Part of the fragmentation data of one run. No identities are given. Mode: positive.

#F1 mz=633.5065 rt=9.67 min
* 192.1440	13
* 223.0634	10
* 238.1798	8
* 264.1275	11
* 321.2394	20
* 321.2655	9
* 377.2643	12
* 631.3903	11
* 631.4919	88
* 633.5107	100

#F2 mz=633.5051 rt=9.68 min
* 121.1013	12
* 183.1367	13
* 313.2447	9
* 319.2206	32
* 339.2856	13
* 377.2687	10
* 630.3830	11
* 631.3750	12
* 631.4874	100
* 633.5125	52

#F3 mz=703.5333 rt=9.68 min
* 177.0880	100
* 194.1229	22
* 204.1365	16
* 265.1769	72
* 281.2144	16
* 337.2349	66
* 338.2381	19
* 425.3182	20
* 497.3676	18
* 605.5411	15

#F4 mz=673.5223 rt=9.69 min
* 177.0882	100
* 178.0903	11
* 193.1205	39
* 194.1277	3
* 265.1764	17
* 266.1737	4
* 337.2344	43
* 338.2362	13
* 425.3219	5
* 497.3785	8

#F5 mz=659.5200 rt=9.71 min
* 95.0860	10
* 125.1303	11
* 319.2266	14
* 321.2478	24
* 339.2887	21
* 357.0082	9
* 377.2612	18
* 657.5057	100
* 657.6132	9
* 659.5198	83

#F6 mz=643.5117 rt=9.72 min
* 177.0877	100
* 178.0915	8
* 191.1062	5
* 193.1198	36
* 194.1233	4
* 337.2339	42
* 338.2370	7
* 353.2661	4
* 497.3825	19
* 498.3818	6

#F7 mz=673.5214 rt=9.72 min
* 115.9624	12
* 147.1190	14
* 177.0884	100
* 178.0854	14
* 193.1181	32
* 265.1769	53
* 337.2372	71
* 575.5065	18
* 670.4988	12
* 671.4792	12

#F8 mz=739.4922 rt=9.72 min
* 130.0839	7
* 249.1913	7
* 267.2052	10
* 278.2502	7
* 309.1398	14
* 480.3073	7
* 568.3138	11
* 575.4297	8
* 701.4225	11
* 739.4903	100

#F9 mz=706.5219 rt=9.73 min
* 135.1157	22
* 177.0898	34
* 306.1360	24
* 393.2873	20
* 419.2636	18
* 482.2724	30
* 513.0278	23
* 594.4003	67
* 596.4045	20
* 706.5297	100

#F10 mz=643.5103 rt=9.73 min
* 177.0903	100
* 178.0909	20
* 179.1027	8
* 193.1210	64
* 249.1457	10
* 265.1771	9
* 337.2367	58
* 497.3817	25
* 641.4516	7
* 641.5104	12

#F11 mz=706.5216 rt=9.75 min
* 95.0873	24
* 111.0443	20
* 213.1299	19
* 260.1266	23
* 290.2029	47
* 362.2004	20
* 362.3487	26
* 594.4086	34
* 595.3923	31
* 706.5160	100

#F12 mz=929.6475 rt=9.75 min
* 117.0705	11
* 134.9659	14
* 198.0996	14
* 205.0806	12
* 292.2115	11
* 308.2989	17
* 847.6343	12
* 869.6144	34
* 913.6560	11
* 929.6407	100

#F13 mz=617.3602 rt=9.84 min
* 107.0522	12
* 219.1741	100
* 220.1764	19
* 221.1821	14
* 333.1154	28
* 351.1257	37
* 351.9679	11
* 478.2670	16
* 539.9988	19
* 551.2913	11

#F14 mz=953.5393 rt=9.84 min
* 471.2306	15
* 563.2260	100
* 564.2248	24
* 619.2896	33
* 620.3201	16
* 675.3485	52
* 731.4168	37
* 732.4232	50
* 767.3292	15
* 823.3936	14

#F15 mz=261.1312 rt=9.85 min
* 136.0865	14
* 147.0763	12
* 148.0732	16
* 156.0670	19
* 184.1010	16
* 185.1045	13
* 199.8819	11
* 223.8836	16
* 230.8863	13
* 261.1294	100

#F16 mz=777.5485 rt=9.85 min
* 147.0882	10
* 177.0956	13
* 219.1738	13
* 265.0598	9
* 267.0886	30
* 268.0862	10
* 285.1063	25
* 358.1627	10
* 775.5377	51
* 777.5427	100

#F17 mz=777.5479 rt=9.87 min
* 203.0718	9
* 239.0942	20
* 267.0863	14
* 285.1053	15
* 554.3161	10
* 663.4094	10
* 665.4035	14
* 717.5112	20
* 775.5298	38
* 777.5487	100

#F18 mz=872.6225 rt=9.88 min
* 305.0932	4
* 362.1603	10
* 380.1714	5
* 403.1874	4
* 549.3271	4
* 700.4753	8
* 759.5319	4
* 812.5955	8
* 870.5959	12
* 872.6207	100

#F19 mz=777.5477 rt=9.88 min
* 209.0809	14
* 221.0760	26
* 265.0689	23
* 267.0879	68
* 268.0914	37
* 521.4037	14
* 605.4038	19
* 717.5326	19
* 775.5354	100
* 777.5550	72

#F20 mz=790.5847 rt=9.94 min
* 181.1198	17
* 219.1762	20
* 279.0754	17
* 333.1599	18
* 348.1826	22
* 492.3190	17
* 679.4629	16
* 731.5323	17
* 786.5674	18
* 790.5844	100

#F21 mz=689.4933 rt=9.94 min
* 122.1029	9
* 180.1061	9
* 313.2728	8
* 353.1284	9
* 465.2463	10
* 466.2542	8
* 577.3850	28
* 578.3746	10
* 578.5001	8
* 689.5004	100

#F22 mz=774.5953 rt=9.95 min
* 138.0578	34
* 184.0695	24
* 219.1763	100
* 293.1939	24
* 497.3360	30
* 511.3534	99
* 512.3546	49
* 513.3714	21
* 555.4163	58
* 774.5931	66

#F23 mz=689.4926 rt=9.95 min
* 135.1139	6
* 165.1308	9
* 335.1003	7
* 351.2967	7
* 447.2448	7
* 465.2573	6
* 577.3683	37
* 578.3691	11
* 613.4760	7
* 689.4986	100

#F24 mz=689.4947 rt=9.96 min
* 235.0412	3
* 369.1903	4
* 408.2286	3
* 465.2437	10
* 577.3703	48
* 577.4989	3
* 578.3815	7
* 579.3654	4
* 579.3975	4
* 689.4973	100

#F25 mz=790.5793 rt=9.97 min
* 222.1556	9
* 376.1865	9
* 394.1866	9
* 548.3892	17
* 675.4553	10
* 678.4548	12
* 786.5897	24
* 787.5872	28
* 788.5964	9
* 790.5820	100

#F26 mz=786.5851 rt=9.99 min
* 147.1198	4
* 184.0771	6
* 260.1484	5
* 348.1825	4
* 376.1686	6
* 562.3398	5
* 674.4561	20
* 675.4706	9
* 784.5832	18
* 786.5894	100

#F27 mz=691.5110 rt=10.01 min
* 253.0844	3
* 465.2446	7
* 467.2656	10
* 577.3729	8
* 578.3834	3
* 579.3906	25
* 580.3898	12
* 581.3934	3
* 689.4972	20
* 691.5109	100

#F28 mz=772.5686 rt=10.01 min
* 137.1166	15
* 261.2276	16
* 306.2049	14
* 335.2195	56
* 383.1751	18
* 391.2770	41
* 435.3421	14
* 519.3538	22
* 576.4257	15
* 772.5727	100

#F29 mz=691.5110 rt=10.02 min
* 133.0638	2
* 465.2493	4
* 467.2609	4
* 577.3732	6
* 578.3718	2
* 579.3864	19
* 580.3834	6
* 581.4139	2
* 689.4951	21
* 691.5128	100

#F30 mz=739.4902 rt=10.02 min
* 149.0938	4
* 237.1771	6
* 252.1249	5
* 339.2913	5
* 409.2675	4
* 494.3826	4
* 521.3977	5
* 736.5978	5
* 736.6837	5
* 739.4880	100

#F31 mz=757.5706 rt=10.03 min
* 412.3755	6
* 431.2411	20
* 515.3889	11
* 525.2659	7
* 588.0441	5
* 645.4333	9
* 646.4442	7
* 691.5152	8
* 754.4297	5
* 757.5688	100

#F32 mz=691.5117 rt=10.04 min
* 237.1104	3
* 465.2410	7
* 466.2512	5
* 467.2597	4
* 577.3703	14
* 578.3638	7
* 579.3864	19
* 580.3887	4
* 689.4933	25
* 691.5100	100

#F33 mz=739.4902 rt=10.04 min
* 109.1035	6
* 279.1367	8
* 386.2605	6
* 410.2805	11
* 476.3832	6
* 521.4042	13
* 522.3890	7
* 647.3928	6
* 737.5326	6
* 739.4887	100

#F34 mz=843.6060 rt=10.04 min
* 95.0925	22
* 118.0745	17
* 305.1537	19
* 355.1529	15
* 670.5133	15
* 671.4440	15
* 734.5599	15
* 783.6071	14
* 841.5881	18
* 843.6025	100

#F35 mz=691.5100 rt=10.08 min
* 447.2287	4
* 465.2428	19
* 466.2517	6
* 467.2622	4
* 577.3710	46
* 578.3784	7
* 579.3874	20
* 580.3853	7
* 689.4929	97
* 691.5101	100

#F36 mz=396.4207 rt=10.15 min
* 103.0964	100
* 126.0989	65
* 161.1280	67
* 228.0949	74
* 229.0632	61
* 237.0349	63
* 275.2763	67
* 303.0534	62
* 329.2472	68
* 340.3483	60

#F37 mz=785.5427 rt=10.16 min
* 164.0121	62
* 184.0675	100
* 220.1776	68
* 275.1930	62
* 293.0847	73
* 503.3792	72
* 536.3909	73
* 575.5262	61
* 700.8710	63
* 782.5057	63

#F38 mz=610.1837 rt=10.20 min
* 221.0880	30
* 239.0953	36
* 267.0014	37
* 281.0527	41
* 285.0091	32
* 299.0628	55
* 355.0705	100
* 356.0735	32
* 357.0679	20
* 400.9832	24

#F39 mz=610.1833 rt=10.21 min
* 149.0445	30
* 221.0842	48
* 267.0000	40
* 281.0526	45
* 285.0120	23
* 299.0620	31
* 355.0677	100
* 356.0757	21
* 400.9831	25
* 418.9930	30

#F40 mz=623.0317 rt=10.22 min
* 393.9717	18
* 413.9701	12
* 415.9743	10
* 455.9857	13
* 475.9940	16
* 477.9872	23
* 540.0049	68
* 541.0090	10
* 558.0101	24
* 623.0346	100

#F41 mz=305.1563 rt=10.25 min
* 200.9836	16
* 266.1420	5
* 268.0600	14
* 303.1974	13
* 305.1537	100

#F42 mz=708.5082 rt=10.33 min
* 439.1991	29
* 495.2636	49
* 496.2790	26
* 551.3271	100
* 552.3260	38
* 607.3868	90
* 608.4042	25
* 663.4573	95
* 664.4481	37
* 706.5237	18

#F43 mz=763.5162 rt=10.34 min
* 101.0708	100
* 304.0310	11
* 334.2035	10
* 345.2083	11
* 408.1423	15
* 502.4078	20
* 504.3336	12
* 508.3869	15
* 552.3259	11
* 593.4827	10

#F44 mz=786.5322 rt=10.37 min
* 123.0918	20
* 124.0875	100
* 125.0845	20
* 495.2689	28
* 551.3298	52
* 552.3293	14
* 607.3920	31
* 608.4016	20
* 663.4542	27
* 664.4605	17

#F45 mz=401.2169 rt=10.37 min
* 115.9905	7
* 230.0578	7
* 247.0910	8
* 249.0708	11
* 264.0988	14
* 271.1104	14
* 347.9871	8
* 352.6788	100
* 353.1790	30
* 353.6786	54

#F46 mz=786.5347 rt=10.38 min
* 123.0925	18
* 124.0865	100
* 125.0841	26
* 495.2697	25
* 496.2703	7
* 551.3245	23
* 552.3320	7
* 607.3925	26
* 608.3965	12
* 663.4528	21

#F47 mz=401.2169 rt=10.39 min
* 147.1191	15
* 246.0968	21
* 319.9783	27
* 326.6502	17
* 348.9884	22
* 352.6757	100
* 353.1774	77
* 353.6783	58
* 354.1770	41
* 358.0096	16

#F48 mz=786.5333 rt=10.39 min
* 123.0918	13
* 124.0875	100
* 125.0811	15
* 495.2661	32
* 496.2639	6
* 551.3252	17
* 552.3290	16
* 607.3842	28
* 663.4489	18
* 664.4667	10

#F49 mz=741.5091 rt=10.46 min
* 140.0727	8
* 219.1568	11
* 273.0200	9
* 301.0497	9
* 352.2600	10
* 397.1780	9
* 555.3746	8
* 658.3571	14
* 677.5274	9
* 741.5054	100

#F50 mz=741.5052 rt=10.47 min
* 135.9675	10
* 144.0986	9
* 174.0419	8
* 388.9293	10
* 391.2553	10
* 408.3047	14
* 685.4403	9
* 729.4926	9
* 739.5814	8
* 741.5047	100

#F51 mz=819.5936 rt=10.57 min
* 217.0966	19
* 245.2313	22
* 333.1323	19
* 685.4247	16
* 707.4694	20
* 716.1459	17
* 731.0705	22
* 817.5748	67
* 817.6438	32
* 819.6033	100

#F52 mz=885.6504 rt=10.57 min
* 209.1609	9
* 270.0784	10
* 296.0738	15
* 495.2589	10
* 518.2955	9
* 577.0140	10
* 610.2292	20
* 753.5964	13
* 882.4702	10
* 885.6424	100

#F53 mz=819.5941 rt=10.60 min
* 98.1189	11
* 161.1330	9
* 379.2984	12
* 519.3664	8
* 615.5095	7
* 707.4748	26
* 816.5880	11
* 817.3800	7
* 817.6131	37
* 819.6016	100

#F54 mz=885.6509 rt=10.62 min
* 185.0145	13
* 291.1987	12
* 292.2070	10
* 359.2785	11
* 436.9982	12
* 595.0253	10
* 607.1855	12
* 726.9621	11
* 817.4652	11
* 885.6475	100

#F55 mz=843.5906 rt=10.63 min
* 316.0800	9
* 323.1527	9
* 341.1561	8
* 561.2236	13
* 583.2739	9
* 653.0137	8
* 756.5432	10
* 805.4002	10
* 841.4673	13
* 843.5793	100

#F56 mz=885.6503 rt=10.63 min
* 203.1779	14
* 217.0465	12
* 233.1131	8
* 357.1905	14
* 436.2802	10
* 593.2992	12
* 773.5153	12
* 774.9947	9
* 883.6055	10
* 885.6459	100

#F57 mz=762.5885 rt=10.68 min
* 324.1956	13
* 339.2479	17
* 400.2487	12
* 494.3454	21
* 604.4485	14
* 606.4816	19
* 650.4387	20
* 650.4756	23
* 760.6588	12
* 762.5898	100

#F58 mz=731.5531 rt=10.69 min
* 113.9983	25
* 191.0988	20
* 433.2215	22
* 433.3070	100
* 434.3093	68
* 462.0491	19
* 727.4557	19
* 728.4340	24
* 729.5429	33
* 731.5576	52

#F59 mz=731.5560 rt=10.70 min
* 321.2390	36
* 431.3019	27
* 432.3022	22
* 433.2451	19
* 433.3112	100
* 434.3140	51
* 686.4272	21
* 729.5294	18
* 729.5540	23
* 731.5665	80

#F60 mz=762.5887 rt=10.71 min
* 273.1358	11
* 306.1402	16
* 349.2381	20
* 433.3096	12
* 448.3398	14
* 492.3395	22
* 494.3535	21
* 650.4692	28
* 651.4888	21
* 762.5861	100

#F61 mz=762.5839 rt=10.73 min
* 306.1283	9
* 307.1437	8
* 436.2666	8
* 448.3407	8
* 494.3466	15
* 538.3555	9
* 606.4817	10
* 650.4628	35
* 651.4775	13
* 762.5911	100

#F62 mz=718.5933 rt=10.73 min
* 331.0699	13
* 437.1960	14
* 461.1906	9
* 461.3505	8
* 527.0367	9
* 545.4576	8
* 623.5015	10
* 676.4266	9
* 678.0580	9
* 718.5946	100

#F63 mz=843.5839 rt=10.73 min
* 175.1316	11
* 243.2106	11
* 377.2567	11
* 424.0292	11
* 477.3297	13
* 638.8929	11
* 652.4342	12
* 776.5441	12
* 841.5748	11
* 843.5961	100

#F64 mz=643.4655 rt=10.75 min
* 123.1195	22
* 233.0766	100
* 242.2836	13
* 310.9721	12
* 319.2600	11
* 439.2837	20
* 504.9527	13
* 641.4966	15
* 641.5767	16
* 643.4615	97

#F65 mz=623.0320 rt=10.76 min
* 393.9696	30
* 413.9618	27
* 415.9684	15
* 455.9852	37
* 475.9947	26
* 477.9807	31
* 539.9984	87
* 541.0078	16
* 558.0153	29
* 623.0318	100

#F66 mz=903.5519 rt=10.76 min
* 214.0451	22
* 338.1613	24
* 520.2504	20
* 521.2519	20
* 551.4988	19
* 591.2559	29
* 885.5496	100
* 885.9238	21
* 886.5542	80
* 887.5485	32

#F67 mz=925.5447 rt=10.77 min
* 170.9699	16
* 380.1627	14
* 479.2465	13
* 542.2162	14
* 600.4921	14
* 614.2599	14
* 614.3132	18
* 659.5438	13
* 922.6559	15
* 925.5504	100

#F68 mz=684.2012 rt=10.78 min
* 221.0792	38
* 223.0805	43
* 225.0396	45
* 239.0946	58
* 299.0600	80
* 341.0196	99
* 355.0720	72
* 359.0295	100
* 429.0844	50
* 430.0988	38

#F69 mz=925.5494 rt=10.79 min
* 186.1224	23
* 319.1548	14
* 537.2218	15
* 542.2283	26
* 575.4966	15
* 628.2909	18
* 631.2323	14
* 868.7354	16
* 894.5325	15
* 925.5483	100

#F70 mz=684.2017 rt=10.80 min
* 221.0873	46
* 225.0423	60
* 239.0971	60
* 281.0501	32
* 341.0160	64
* 342.0180	29
* 355.0719	47
* 359.0258	77
* 429.0891	100
* 430.0833	32

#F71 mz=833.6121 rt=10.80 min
* 221.0832	19
* 267.0893	37
* 281.0407	17
* 296.1120	11
* 355.0742	15
* 722.4740	13
* 773.6247	15
* 774.5981	11
* 831.6026	42
* 833.6136	100

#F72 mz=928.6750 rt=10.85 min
* 362.1620	25
* 477.3192	17
* 552.2304	16
* 556.2335	16
* 573.2354	17
* 599.5162	15
* 925.5388	50
* 926.5741	34
* 926.6745	32
* 928.6718	100

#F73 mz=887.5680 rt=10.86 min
* 129.9923	18
* 229.0468	20
* 248.8638	15
* 413.2110	17
* 430.1855	21
* 443.3354	13
* 678.9781	20
* 825.5493	18
* 885.5540	37
* 887.5796	100

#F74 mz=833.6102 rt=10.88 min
* 223.0919	16
* 265.0744	18
* 267.0869	16
* 340.9594	18
* 719.4664	16
* 720.4707	19
* 721.4850	30
* 831.5137	18
* 831.5797	93
* 833.6060	100

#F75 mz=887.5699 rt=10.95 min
* 241.1456	4
* 439.2697	4
* 515.2737	3
* 517.2558	4
* 533.2504	5
* 593.2606	10
* 828.5482	4
* 874.0070	3
* 884.3613	3
* 887.5654	100

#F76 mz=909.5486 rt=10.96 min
* 209.0939	12
* 295.1014	11
* 539.2358	12
* 581.3151	10
* 617.2860	8
* 639.4601	8
* 686.4492	8
* 867.9802	11
* 886.2490	11
* 909.5493	100

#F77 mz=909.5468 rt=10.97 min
* 132.9818	5
* 140.9723	6
* 176.1277	5
* 292.9825	5
* 539.2347	15
* 541.2495	6
* 597.2752	5
* 619.0803	5
* 873.5879	4
* 909.5478	100

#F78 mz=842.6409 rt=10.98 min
* 177.0519	57
* 351.2229	62
* 355.1544	56
* 424.3619	73
* 544.3423	56
* 561.4820	68
* 574.4211	56
* 729.5002	58
* 775.4536	67
* 840.6247	100

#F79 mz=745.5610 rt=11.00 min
* 97.1090	15
* 101.0728	10
* 133.0968	12
* 171.9957	12
* 349.1961	12
* 492.3031	10
* 633.4282	51
* 742.0129	12
* 742.5217	18
* 745.5593	100

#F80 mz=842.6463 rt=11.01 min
* 184.0808	8
* 415.0871	7
* 515.2306	8
* 618.4032	11
* 725.8345	11
* 730.5276	11
* 777.6063	7
* 840.6280	35
* 840.6852	7
* 842.6495	100

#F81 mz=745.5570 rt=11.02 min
* 186.9981	6
* 308.9843	5
* 409.1727	4
* 504.1665	4
* 521.3056	13
* 633.4287	31
* 634.4355	9
* 663.9824	5
* 744.0380	4
* 745.5568	100

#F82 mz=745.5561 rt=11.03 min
* 265.1326	4
* 463.2119	4
* 463.2602	4
* 521.3040	16
* 633.4335	28
* 633.5038	4
* 634.4299	19
* 635.4413	6
* 725.1473	4
* 745.5588	100

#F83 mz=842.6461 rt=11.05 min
* 245.1188	5
* 263.1666	6
* 486.2701	6
* 616.3808	7
* 708.5997	6
* 714.5349	6
* 730.5333	19
* 840.5883	5
* 840.6458	6
* 842.6486	100

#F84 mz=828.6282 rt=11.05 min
* 194.1287	17
* 222.1575	25
* 363.1511	13
* 378.2678	17
* 391.2825	52
* 392.2789	22
* 492.3441	10
* 575.4293	21
* 576.4306	11
* 828.6371	100

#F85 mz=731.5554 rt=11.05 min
* 221.1113	14
* 229.1159	14
* 321.2382	28
* 322.2520	18
* 433.2993	100
* 434.3086	19
* 468.3515	15
* 663.6812	22
* 729.5771	25
* 731.5558	60

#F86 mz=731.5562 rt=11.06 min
* 124.9368	11
* 212.0292	14
* 433.3105	100
* 434.3191	51
* 474.2866	16
* 599.4935	14
* 729.5346	12
* 729.5771	11
* 730.0517	13
* 731.5619	48

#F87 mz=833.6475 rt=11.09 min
* 213.0467	10
* 314.9493	11
* 392.2741	8
* 418.1341	10
* 535.3976	14
* 577.4139	13
* 774.5947	8
* 830.6289	10
* 831.6212	19
* 833.6483	100

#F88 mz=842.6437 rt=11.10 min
* 117.0623	7
* 309.1558	5
* 380.9802	5
* 611.3959	5
* 664.3286	5
* 730.5287	5
* 731.5295	12
* 774.5480	5
* 840.6336	19
* 842.6401	100

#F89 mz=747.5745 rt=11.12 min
* 473.1925	2
* 521.2950	4
* 523.3231	9
* 524.3336	4
* 633.4326	6
* 635.4431	12
* 636.4617	5
* 637.4633	2
* 745.5582	16
* 747.5735	100

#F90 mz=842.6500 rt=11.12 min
* 207.1021	5
* 279.0901	5
* 594.2883	4
* 618.3917	6
* 657.4451	6
* 730.5002	11
* 730.5405	8
* 839.6417	5
* 840.6462	16
* 842.6446	100

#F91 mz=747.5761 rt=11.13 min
* 523.3315	5
* 633.4290	2
* 634.4143	3
* 635.4473	26
* 636.4527	7
* 637.4622	4
* 677.6010	2
* 709.0268	2
* 745.5601	7
* 747.5725	100

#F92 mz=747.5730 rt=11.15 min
* 207.0784	4
* 217.0929	4
* 524.3559	4
* 633.4373	7
* 635.4020	5
* 635.4504	18
* 635.5143	3
* 636.4455	3
* 745.5671	30
* 747.5764	100

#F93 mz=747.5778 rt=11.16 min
* 409.0145	6
* 459.3102	7
* 509.2426	6
* 537.0774	5
* 633.4257	6
* 634.4339	12
* 734.6572	6
* 740.7202	7
* 745.5623	61
* 747.5687	100

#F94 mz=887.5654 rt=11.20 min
* 515.2611	13
* 524.2841	17
* 575.2619	58
* 576.2686	16
* 620.5458	13
* 827.5416	19
* 829.6889	14
* 869.3386	16
* 885.5398	100
* 887.5553	83

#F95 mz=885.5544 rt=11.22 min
* 200.9517	10
* 322.1500	6
* 465.2698	6
* 484.2142	6
* 515.2490	9
* 575.2626	30
* 576.2622	6
* 600.5114	8
* 825.5809	8
* 885.5535	100

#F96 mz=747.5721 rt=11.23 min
* 506.3104	7
* 521.3027	11
* 522.3058	11
* 633.4290	23
* 634.4443	10
* 635.3593	5
* 635.4626	17
* 636.4536	11
* 745.5536	82
* 747.5757	100

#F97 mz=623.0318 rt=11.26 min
* 168.9711	14
* 371.9586	12
* 415.9744	12
* 475.9861	26
* 477.9878	28
* 540.0047	84
* 540.9902	14
* 558.0190	37
* 620.3635	13
* 623.0319	100

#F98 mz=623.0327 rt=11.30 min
* 393.9724	17
* 413.9756	16
* 415.9676	19
* 476.0031	16
* 477.9905	29
* 478.9686	18
* 540.0103	83
* 541.0054	19
* 558.0154	17
* 623.0307	100

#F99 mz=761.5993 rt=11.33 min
* 109.1043	20
* 168.9983	21
* 445.1720	18
* 690.5950	35
* 691.6111	68
* 701.5833	17
* 702.5618	20
* 713.5850	23
* 759.5731	43
* 761.5893	100

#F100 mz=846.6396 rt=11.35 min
* 184.0499	84
* 397.1515	89
* 521.2861	79
* 618.2433	98
* 815.0401	84
* 842.4685	99
* 843.3383	88
* 844.0682	100
* 844.4362	84
* 844.5710	94

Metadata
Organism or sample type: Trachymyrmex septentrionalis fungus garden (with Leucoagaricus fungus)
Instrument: maXis
Method: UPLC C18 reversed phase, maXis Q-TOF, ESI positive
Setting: New York (colony collection site)
Health: healthy
Latitude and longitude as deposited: 40.89 N, 72.82 W
Material: fungus garden
Extract: dichloromethane-methanol 2:1
Study: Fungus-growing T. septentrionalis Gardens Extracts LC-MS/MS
